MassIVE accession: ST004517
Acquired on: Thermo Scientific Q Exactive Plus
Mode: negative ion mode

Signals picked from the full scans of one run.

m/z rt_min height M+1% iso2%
206.0017 0.78 1.4e6 - -
176.0566 0.78 1.4e6 - -
157.0619 0.78 1.3e6 - -
241.9605 0.78 1.2e6 - -
215.0330 0.79 2.4e8 7 33
225.0618 0.79 1.7e7 7 -
377.0857 0.79 9.2e6 13 31
317.0645 0.79 7.6e6 9 29
110.9852 0.79 7.0e6 - -
291.0489 0.79 5.4e6 - -
245.0435 0.79 3.8e6 - -
219.0987 0.79 2.8e6 - -
379.1013 0.79 2.6e6 - -
239.0774 0.79 2.1e6 - -
275.0542 0.79 2.1e6 - -
233.0781 0.79 1.7e6 - -
488.1623 0.79 1.5e6 - -
217.0476 0.79 1.4e6 - -
197.0126 0.79 1.3e6 - -
266.9682 0.79 1.3e6 - -
250.9943 0.79 1.2e6 - -
247.0407 0.79 1.1e6 - -
451.1031 0.79 1.1e6 - -
229.0121 0.79 1.0e6 - -
193.0354 0.80 5.6e7 6 1
139.0071 0.80 4.2e7 3 4
195.0511 0.80 1.2e7 6 -
185.0223 0.80 1.1e7 6 33
96.9601 0.80 9.6e6 - -
308.0989 0.80 7.1e6 14 -
166.0439 0.80 4.3e6 - -
160.0616 0.80 3.9e6 - -
386.1305 0.80 3.8e6 - -
113.0244 0.80 3.7e6 - -
449.1069 0.80 3.4e6 - -
203.0676 0.80 2.6e6 - -
347.0752 0.80 2.5e6 10 33
101.0244 0.80 2.2e6 - -
387.1147 0.80 2.1e6 - -
539.1387 0.80 1.7e6 18 25
223.0461 0.80 1.5e6 - -
351.0570 0.80 1.3e6 - -
143.0350 0.80 1.2e6 - -
88.9880 0.80 1.1e6 - -
264.0726 0.80 1.1e6 - -
319.0801 0.80 1.0e6 - -
357.1043 0.80 1.0e6 - -
94.9808 0.80 1.0e6 - -
278.0881 0.80 9.9e5 - -
256.0594 0.81 6.5e7 9 31
418.1122 0.81 1.6e7 14 31
135.0305 0.81 1.3e7 4 5
428.1409 0.81 8.7e6 15 -
285.1094 0.81 3.7e6 - -
247.0938 0.81 3.5e6 - -
327.0934 0.81 3.0e6 14 -
131.0350 0.81 2.7e6 - -
242.0519 0.81 2.6e6 - -
367.1359 0.81 2.5e6 - -
237.0617 0.81 2.4e6 - -
529.1889 0.81 2.2e6 - -
576.1782 0.81 2.1e6 - -
356.1199 0.81 2.0e6 - -
339.1410 0.81 1.9e6 - -
459.1359 0.81 1.6e6 17 -
581.1492 0.81 1.4e6 - -
341.1091 0.81 1.3e6 - -
218.0672 0.81 1.2e6 - -
171.0777 0.81 1.1e6 - -
549.1676 0.81 1.1e6 - -
713.1914 0.81 9.9e5 - -
179.0562 0.83 3.8e7 6 1
149.0456 0.83 2.3e7 5 -
266.0884 0.83 7.6e6 9 -
191.0563 0.83 7.5e6 7 -
262.0570 0.83 5.7e6 - -
209.0668 0.83 3.9e6 7 -
119.0350 0.83 3.7e6 - -
220.0828 0.83 3.1e6 11 -
275.0888 0.83 3.0e6 - -
217.0831 0.83 2.7e6 - -
163.0250 0.83 2.3e6 - -
400.1461 0.83 2.0e6 - -
236.0778 0.83 1.7e6 - -
311.0987 0.83 1.4e6 - -
591.1781 0.83 1.2e6 25 -
133.0143 0.84 2.6e8 4 -
115.0037 0.84 1.8e7 - -
151.0262 0.84 1.7e7 - -
191.0200 0.84 1.2e7 - -
111.0200 0.84 7.7e6 - -
290.0884 0.84 6.8e6 - -
177.0406 0.84 4.6e6 6 -
163.0613 0.84 4.4e6 - -
172.0617 0.84 3.3e6 - -
175.0613 0.84 3.1e6 - -
251.0783 0.84 3.1e6 - -
515.1258 0.84 3.0e6 19 -
289.0685 0.84 2.9e6 15 -
116.0717 0.84 2.6e6 - -
